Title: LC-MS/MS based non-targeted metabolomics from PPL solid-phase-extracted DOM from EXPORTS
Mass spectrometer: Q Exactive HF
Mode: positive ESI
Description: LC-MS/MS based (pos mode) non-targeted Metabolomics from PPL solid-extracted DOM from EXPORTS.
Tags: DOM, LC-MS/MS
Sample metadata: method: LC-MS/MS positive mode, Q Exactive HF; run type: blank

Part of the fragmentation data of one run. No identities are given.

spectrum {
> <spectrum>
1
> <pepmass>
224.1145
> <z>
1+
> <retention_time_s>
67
mz,rel. int.
110.097,9
128.019,5
136.075,5
146.096,6
150.091,4
162.091,5
178.086,6
178.122,4
196.097,4
200.923,6
206.080,8
206.118,6
206.153,3
209.091,100
209.114,4
218.934,5
221.243,3
221.266,3
}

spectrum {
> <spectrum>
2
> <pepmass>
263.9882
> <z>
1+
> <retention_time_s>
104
mz,rel. int.
120.057,61
132.080,5
190.087,3
204.103,4
218.118,5
219.070,3
232.096,5
246.110,5
246.962,100
}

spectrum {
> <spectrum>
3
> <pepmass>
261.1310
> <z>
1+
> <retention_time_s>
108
mz,rel. int.
109.064,4
117.070,4
131.085,4
143.085,4
145.065,5
145.101,4
150.091,6
159.080,6
161.060,6
171.080,5
173.096,6
187.076,6
187.111,5
201.053,4
215.070,7
215.106,5
243.106,4
261.128,100
}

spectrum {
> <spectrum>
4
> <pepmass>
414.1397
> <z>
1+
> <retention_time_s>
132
mz,rel. int.
57.071,11
74.097,100
110.061,5
173.095,4
217.084,4
282.351,4
303.324,5
304.083,4
350.085,5
350.131,4
}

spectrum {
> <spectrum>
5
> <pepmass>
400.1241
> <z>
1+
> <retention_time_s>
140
mz,rel. int.
57.071,12
74.097,100
98.060,3
147.080,3
152.071,3
164.070,3
187.075,4
218.090,18
273.113,4
276.089,5
301.105,4
303.329,4
306.762,3
318.101,5
382.104,5
}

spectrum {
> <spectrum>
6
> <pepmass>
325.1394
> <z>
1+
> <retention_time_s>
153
mz,rel. int.
74.097,49
86.097,36
99.092,31
119.086,33
124.112,35
142.097,41
159.080,34
173.097,46
175.076,38
189.091,33
210.161,60
265.118,30
279.133,39
289.114,32
293.112,38
307.127,74
307.172,41
325.137,100
}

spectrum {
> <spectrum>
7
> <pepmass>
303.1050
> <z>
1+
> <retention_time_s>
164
mz,rel. int.
74.097,19
143.086,14
157.102,18
169.102,15
185.097,16
187.076,14
197.096,15
211.076,13
211.112,13
215.071,13
229.087,15
229.123,14
243.103,15
245.100,17
257.083,14
257.120,16
285.120,15
303.101,100
}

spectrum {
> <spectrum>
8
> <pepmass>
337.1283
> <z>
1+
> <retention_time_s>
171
mz,rel. int.
145.101,41
159.080,59
161.097,41
173.096,43
187.075,42
201.091,41
203.069,49
217.084,54
218.078,66
231.099,46
244.097,53
245.084,56
273.115,58
277.116,46
291.130,63
305.112,41
305.151,43
319.128,100
}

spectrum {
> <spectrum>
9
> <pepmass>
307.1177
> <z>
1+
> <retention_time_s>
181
mz,rel. int.
119.086,52
131.086,60
143.085,78
145.102,68
157.102,58
159.080,81
171.081,51
173.096,99
175.076,59
187.075,62
189.092,61
201.090,100
215.106,84
243.103,70
247.105,51
261.118,82
289.116,90
289.148,72
}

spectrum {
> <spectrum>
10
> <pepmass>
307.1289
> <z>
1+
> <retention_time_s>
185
mz,rel. int.
74.097,29
124.076,25
145.101,29
147.092,29
157.101,24
159.081,31
173.096,45
187.075,26
187.112,24
189.091,22
201.091,34
215.107,46
218.207,28
243.101,32
247.102,27
261.119,33
289.113,35
307.127,100
}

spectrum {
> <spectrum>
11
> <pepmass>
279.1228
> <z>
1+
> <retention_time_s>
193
mz,rel. int.
72.081,90
120.081,78
124.076,62
145.065,75
145.101,74
147.080,84
159.080,84
163.075,71
173.096,100
177.090,69
187.113,91
190.122,78
191.070,61
201.091,60
215.107,60
219.103,65
233.120,64
261.121,93
}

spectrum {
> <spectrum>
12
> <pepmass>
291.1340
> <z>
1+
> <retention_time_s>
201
mz,rel. int.
124.076,100
131.086,8
136.076,8
145.101,7
157.101,9
159.081,7
168.065,9
171.080,9
173.097,9
175.112,7
185.096,9
199.112,10
203.106,10
245.129,94
246.112,8
247.146,9
273.118,8
291.133,60
}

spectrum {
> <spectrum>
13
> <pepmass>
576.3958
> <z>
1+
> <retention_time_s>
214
mz,rel. int.
57.071,10
74.097,100
133.086,4
150.137,6
213.139,5
352.137,5
445.304,7
}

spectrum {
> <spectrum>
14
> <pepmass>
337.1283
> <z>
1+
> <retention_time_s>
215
mz,rel. int.
157.101,41
159.081,43
161.097,39
171.081,39
173.096,47
175.076,39
185.096,51
189.091,57
203.106,40
213.091,50
217.086,41
227.107,41
231.100,58
245.126,100
259.099,38
273.114,60
291.130,74
319.118,48
}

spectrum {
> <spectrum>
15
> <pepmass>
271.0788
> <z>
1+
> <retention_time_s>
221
mz,rel. int.
83.050,12
109.065,14
123.081,12
135.081,12
137.096,12
143.086,12
147.081,12
155.086,13
165.091,13
169.101,18
171.117,14
183.118,19
197.097,18
197.133,18
211.113,24
225.091,14
225.130,23
271.077,100
}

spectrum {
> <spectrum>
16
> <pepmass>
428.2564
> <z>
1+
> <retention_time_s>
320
mz,rel. int.
57.071,10
74.097,100
218.165,5
236.201,3
252.159,11
392.280,15
428.256,63
}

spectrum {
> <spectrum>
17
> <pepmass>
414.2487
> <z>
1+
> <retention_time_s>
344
mz,rel. int.
57.071,10
74.097,100
}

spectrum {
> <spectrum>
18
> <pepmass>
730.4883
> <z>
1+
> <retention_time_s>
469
mz,rel. int.
74.097,100
147.186,9
183.162,71
185.159,15
193.990,4
218.171,20
252.080,4
264.806,4
282.753,4
292.229,6
303.330,6
580.527,4
619.585,4
}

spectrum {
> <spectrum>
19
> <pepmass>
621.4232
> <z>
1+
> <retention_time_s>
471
mz,rel. int.
74.097,100
75.100,3
147.185,6
183.162,43
185.159,10
217.870,8
217.896,8
}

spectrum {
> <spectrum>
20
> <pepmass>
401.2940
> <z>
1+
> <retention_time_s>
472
mz,rel. int.
74.097,100
93.070,3
105.070,3
107.086,5
135.081,3
145.102,4
171.116,4
183.163,12
211.112,3
219.075,10
223.147,3
355.189,4
369.173,4
}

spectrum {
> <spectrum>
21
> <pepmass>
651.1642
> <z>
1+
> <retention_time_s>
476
mz,rel. int.
64.926,5
74.097,49
107.872,4
177.808,5
302.869,5
303.340,7
523.167,6
523.252,100
}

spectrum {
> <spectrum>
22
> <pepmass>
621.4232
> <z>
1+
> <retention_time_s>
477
mz,rel. int.
74.097,100
147.186,6
183.162,43
185.160,12
505.775,3
}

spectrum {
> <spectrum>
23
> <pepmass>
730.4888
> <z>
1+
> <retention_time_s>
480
mz,rel. int.
57.071,4
74.097,100
95.034,3
147.186,12
183.162,59
185.160,14
217.094,14
217.121,11
236.804,3
286.075,4
303.313,6
303.347,4
}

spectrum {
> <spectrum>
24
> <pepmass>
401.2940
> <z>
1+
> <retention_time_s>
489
mz,rel. int.
74.097,100
93.071,4
95.086,4
131.086,5
147.186,5
157.101,5
183.162,14
221.769,4
255.137,4
303.328,4
305.153,5
323.165,5
}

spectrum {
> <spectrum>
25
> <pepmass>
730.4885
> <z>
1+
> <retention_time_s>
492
mz,rel. int.
74.097,100
147.186,7
183.162,67
185.160,14
216.950,26
278.848,4
303.326,7
}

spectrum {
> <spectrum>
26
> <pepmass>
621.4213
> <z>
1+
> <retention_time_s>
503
mz,rel. int.
57.071,3
74.097,100
147.186,9
183.162,45
185.159,10
303.317,3
621.419,69
}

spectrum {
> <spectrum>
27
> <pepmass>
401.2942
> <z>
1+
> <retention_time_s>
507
mz,rel. int.
74.097,100
95.086,5
133.101,4
145.101,4
161.097,4
183.163,14
218.156,9
}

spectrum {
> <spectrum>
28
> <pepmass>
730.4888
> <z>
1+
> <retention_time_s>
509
mz,rel. int.
74.097,100
80.874,3
145.983,3
147.186,7
183.162,66
185.160,11
217.116,23
294.222,4
303.320,5
}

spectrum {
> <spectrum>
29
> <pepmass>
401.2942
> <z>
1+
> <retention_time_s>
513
mz,rel. int.
74.097,100
81.071,3
105.070,4
119.086,4
183.117,3
183.162,11
205.082,3
216.993,19
267.137,3
303.315,4
303.349,3
}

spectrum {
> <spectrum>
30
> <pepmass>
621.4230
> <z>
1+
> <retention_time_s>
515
mz,rel. int.
57.070,3
74.097,100
147.186,8
183.162,44
185.159,11
223.810,4
621.418,7
}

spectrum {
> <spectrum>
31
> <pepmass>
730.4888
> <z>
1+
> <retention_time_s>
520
mz,rel. int.
57.071,3
74.097,100
147.186,11
183.162,81
185.160,12
216.946,23
292.227,6
303.325,8
422.931,3
}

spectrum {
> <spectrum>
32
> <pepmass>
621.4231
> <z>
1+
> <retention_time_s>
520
mz,rel. int.
57.071,3
74.097,100
147.186,9
183.163,48
185.160,10
621.416,6
}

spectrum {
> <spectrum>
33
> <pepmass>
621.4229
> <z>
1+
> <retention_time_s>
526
mz,rel. int.
57.071,4
74.097,100
147.186,7
183.162,41
185.159,11
303.309,6
303.348,6
427.147,3
621.419,3
}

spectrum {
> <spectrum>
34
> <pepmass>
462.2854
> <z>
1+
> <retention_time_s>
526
mz,rel. int.
57.071,10
74.097,100
218.025,14
303.333,5
}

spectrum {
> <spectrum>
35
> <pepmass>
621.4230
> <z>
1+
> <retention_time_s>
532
mz,rel. int.
57.070,5
74.097,100
75.100,3
147.185,8
183.162,47
185.160,10
}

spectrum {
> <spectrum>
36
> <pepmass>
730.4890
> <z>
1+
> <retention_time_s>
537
mz,rel. int.
74.097,100
147.186,11
183.162,78
185.159,10
216.948,23
303.340,4
}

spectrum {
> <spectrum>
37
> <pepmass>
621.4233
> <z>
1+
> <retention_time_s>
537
mz,rel. int.
74.097,100
147.186,7
183.163,28
185.159,10
217.898,8
217.924,5
}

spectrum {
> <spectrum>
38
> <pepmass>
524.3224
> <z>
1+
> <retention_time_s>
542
mz,rel. int.
57.071,10
74.097,100
216.942,10
216.970,11
303.333,5
}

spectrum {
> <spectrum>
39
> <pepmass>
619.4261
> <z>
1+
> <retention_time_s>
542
mz,rel. int.
57.071,4
74.097,100
147.186,5
183.163,48
197.113,3
220.937,11
383.314,3
502.412,3
}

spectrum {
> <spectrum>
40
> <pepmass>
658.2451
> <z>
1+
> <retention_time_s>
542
mz,rel. int.
57.071,13
59.050,12
74.097,100
222.993,3
}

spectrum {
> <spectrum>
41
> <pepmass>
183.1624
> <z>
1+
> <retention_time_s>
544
mz,rel. int.
57.071,3
74.097,27
105.034,100
113.964,7
131.975,4
}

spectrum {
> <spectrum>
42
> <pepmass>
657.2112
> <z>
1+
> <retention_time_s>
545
mz,rel. int.
57.071,5
59.050,26
74.097,30
117.091,5
367.248,5
465.053,4
529.299,100
}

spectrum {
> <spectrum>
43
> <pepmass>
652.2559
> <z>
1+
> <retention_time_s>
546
mz,rel. int.
57.071,11
74.097,100
95.086,5
187.149,6
217.196,10
235.205,10
309.241,7
487.205,6
}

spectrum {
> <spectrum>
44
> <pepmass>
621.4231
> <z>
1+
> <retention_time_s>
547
mz,rel. int.
74.097,100
75.100,4
147.186,11
183.163,37
185.159,11
303.340,4
}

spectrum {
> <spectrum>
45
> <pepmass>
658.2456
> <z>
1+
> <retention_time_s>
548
mz,rel. int.
57.071,11
74.097,100
102.135,3
219.086,8
219.110,9
303.331,5
392.483,4
530.302,65
}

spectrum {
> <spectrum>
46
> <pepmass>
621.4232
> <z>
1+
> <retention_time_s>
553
mz,rel. int.
74.097,100
147.186,7
183.162,46
185.159,14
}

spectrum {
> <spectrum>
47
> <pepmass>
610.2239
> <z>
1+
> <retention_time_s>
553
mz,rel. int.
57.071,12
74.097,100
104.107,6
303.318,6
}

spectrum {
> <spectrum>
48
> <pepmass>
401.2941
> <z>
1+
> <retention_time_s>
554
mz,rel. int.
74.097,100
80.948,6
93.070,3
119.086,4
147.185,4
183.163,11
343.132,16
}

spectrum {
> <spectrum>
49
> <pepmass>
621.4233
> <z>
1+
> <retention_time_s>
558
mz,rel. int.
74.097,100
147.186,8
183.163,46
185.160,12
}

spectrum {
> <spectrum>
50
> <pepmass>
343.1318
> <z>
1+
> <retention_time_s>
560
mz,rel. int.
57.071,4
77.006,5
81.070,7
95.016,6
95.086,5
119.085,4
143.086,4
157.102,4
195.117,5
207.082,5
209.132,4
223.148,5
237.164,5
265.157,4
269.153,4
297.185,6
311.162,4
343.131,100
}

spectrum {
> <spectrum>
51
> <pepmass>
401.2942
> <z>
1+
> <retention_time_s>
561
mz,rel. int.
55.055,4
74.097,100
79.055,4
80.948,10
91.128,3
93.071,4
107.086,4
109.102,4
119.086,5
131.087,6
145.101,4
159.118,4
165.091,4
181.102,4
183.162,12
213.127,5
223.084,6
343.133,34
}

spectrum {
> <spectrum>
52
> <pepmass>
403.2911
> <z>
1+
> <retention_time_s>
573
mz,rel. int.
74.097,100
81.070,3
107.086,4
119.086,4
133.065,3
147.186,6
159.117,4
173.097,3
183.163,10
297.187,3
343.133,10
343.184,3
357.160,3
375.168,27
398.185,16
}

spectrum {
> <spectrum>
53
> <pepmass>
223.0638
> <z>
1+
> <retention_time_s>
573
mz,rel. int.
67.055,52
69.071,63
79.055,54
93.070,50
95.086,73
107.086,69
121.101,59
123.081,71
145.065,62
145.102,53
149.096,66
163.112,72
181.101,83
187.147,49
195.117,91
208.124,59
221.024,100
223.066,48
}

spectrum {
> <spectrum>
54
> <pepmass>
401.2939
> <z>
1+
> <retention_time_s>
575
mz,rel. int.
57.071,4
74.097,100
80.948,11
81.071,4
109.101,3
119.085,3
121.102,4
131.087,4
135.080,3
147.186,5
183.162,11
185.133,3
219.197,6
219.222,6
303.326,3
343.131,39
}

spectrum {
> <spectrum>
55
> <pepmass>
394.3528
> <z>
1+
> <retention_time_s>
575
mz,rel. int.
57.071,14
74.097,100
265.004,6
266.008,12
394.350,4
}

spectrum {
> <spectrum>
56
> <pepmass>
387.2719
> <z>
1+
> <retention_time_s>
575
mz,rel. int.
69.071,10
74.097,13
85.066,8
105.070,11
107.086,14
123.080,9
131.086,16
143.086,19
145.101,22
157.101,9
159.117,11
161.096,9
171.117,12
185.131,11
207.117,8
209.131,8
293.885,8
387.271,100
}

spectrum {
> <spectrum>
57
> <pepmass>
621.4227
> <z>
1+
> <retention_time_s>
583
mz,rel. int.
74.097,100
147.185,8
183.162,47
185.159,14
303.334,4
621.417,8
}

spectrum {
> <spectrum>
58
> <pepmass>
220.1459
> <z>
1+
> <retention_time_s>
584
mz,rel. int.
81.962,15
94.065,16
137.924,16
141.862,14
155.934,18
160.121,15
167.904,16
178.807,14
195.983,15
205.123,84
217.250,100
220.145,76
}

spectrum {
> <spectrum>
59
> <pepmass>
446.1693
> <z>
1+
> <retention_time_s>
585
mz,rel. int.
57.071,9
74.097,100
75.100,5
81.070,5
95.086,5
99.887,4
148.938,4
191.862,4
218.206,14
248.932,4
377.167,11
}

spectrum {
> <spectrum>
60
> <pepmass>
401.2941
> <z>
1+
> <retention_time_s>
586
mz,rel. int.
74.097,100
80.948,19
105.070,4
133.101,3
135.081,3
183.163,11
219.994,8
343.131,71
}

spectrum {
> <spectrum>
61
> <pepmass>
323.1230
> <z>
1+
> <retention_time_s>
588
mz,rel. int.
62.982,100
210.998,10
323.123,25
}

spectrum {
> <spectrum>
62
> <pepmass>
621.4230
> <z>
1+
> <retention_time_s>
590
mz,rel. int.
57.071,3
74.097,100
147.185,10
183.162,43
185.159,8
343.131,5
621.419,23
}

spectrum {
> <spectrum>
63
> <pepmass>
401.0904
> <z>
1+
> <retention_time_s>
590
mz,rel. int.
57.071,4
74.097,76
80.949,23
81.070,3
119.086,3
133.101,5
147.185,4
183.163,10
201.193,3
343.059,3
343.131,100
384.158,6
}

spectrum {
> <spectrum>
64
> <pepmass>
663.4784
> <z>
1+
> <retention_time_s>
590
mz,rel. int.
57.071,4
74.097,100
218.923,6
343.131,19
543.385,4
}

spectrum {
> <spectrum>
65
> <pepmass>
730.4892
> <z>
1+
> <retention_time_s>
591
mz,rel. int.
57.070,4
74.097,100
147.186,18
183.162,86
185.159,17
249.050,3
257.100,3
292.228,3
475.664,3
605.424,4
625.225,3
650.453,4
}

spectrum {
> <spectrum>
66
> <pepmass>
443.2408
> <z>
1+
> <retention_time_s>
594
mz,rel. int.
67.055,5
74.097,19
80.948,8
81.071,11
93.070,6
95.086,7
107.086,6
123.118,6
133.101,7
142.939,7
206.831,5
230.993,6
256.275,5
303.329,12
353.319,5
443.246,100
}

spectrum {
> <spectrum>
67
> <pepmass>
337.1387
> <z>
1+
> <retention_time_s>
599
mz,rel. int.
62.982,100
98.985,5
139.016,20
163.075,5
197.057,5
207.134,3
210.998,5
219.801,3
337.139,42
}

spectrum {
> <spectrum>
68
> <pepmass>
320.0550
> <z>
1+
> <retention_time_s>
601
mz,rel. int.
69.071,4
70.074,4
81.071,5
91.054,5
95.086,4
120.080,5
170.039,4
174.127,7
192.146,4
206.104,6
221.128,5
224.115,8
256.213,10
274.223,8
286.009,4
303.320,6
305.032,5
320.055,100
}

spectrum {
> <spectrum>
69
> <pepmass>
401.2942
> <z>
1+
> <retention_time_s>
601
mz,rel. int.
57.071,7
74.097,100
80.948,23
95.086,3
183.162,10
222.865,4
343.083,3
343.131,91
}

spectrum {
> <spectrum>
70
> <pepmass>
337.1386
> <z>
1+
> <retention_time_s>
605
mz,rel. int.
62.982,100
98.985,5
139.016,19
197.057,5
337.139,40
}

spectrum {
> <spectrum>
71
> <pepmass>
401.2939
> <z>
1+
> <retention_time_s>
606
mz,rel. int.
57.071,4
74.097,100
80.948,24
159.118,5
183.162,17
195.117,4
337.838,4
343.131,85
}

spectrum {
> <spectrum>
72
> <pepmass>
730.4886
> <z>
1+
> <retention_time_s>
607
mz,rel. int.
74.097,100
147.186,12
183.162,74
185.159,15
221.065,4
}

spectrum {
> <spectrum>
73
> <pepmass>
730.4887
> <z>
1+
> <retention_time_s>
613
mz,rel. int.
74.097,100
147.186,13
183.162,84
185.159,18
218.211,6
}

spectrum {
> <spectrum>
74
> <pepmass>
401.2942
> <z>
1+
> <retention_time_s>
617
mz,rel. int.
74.097,100
80.948,8
147.185,5
183.162,10
341.206,5
343.132,39
}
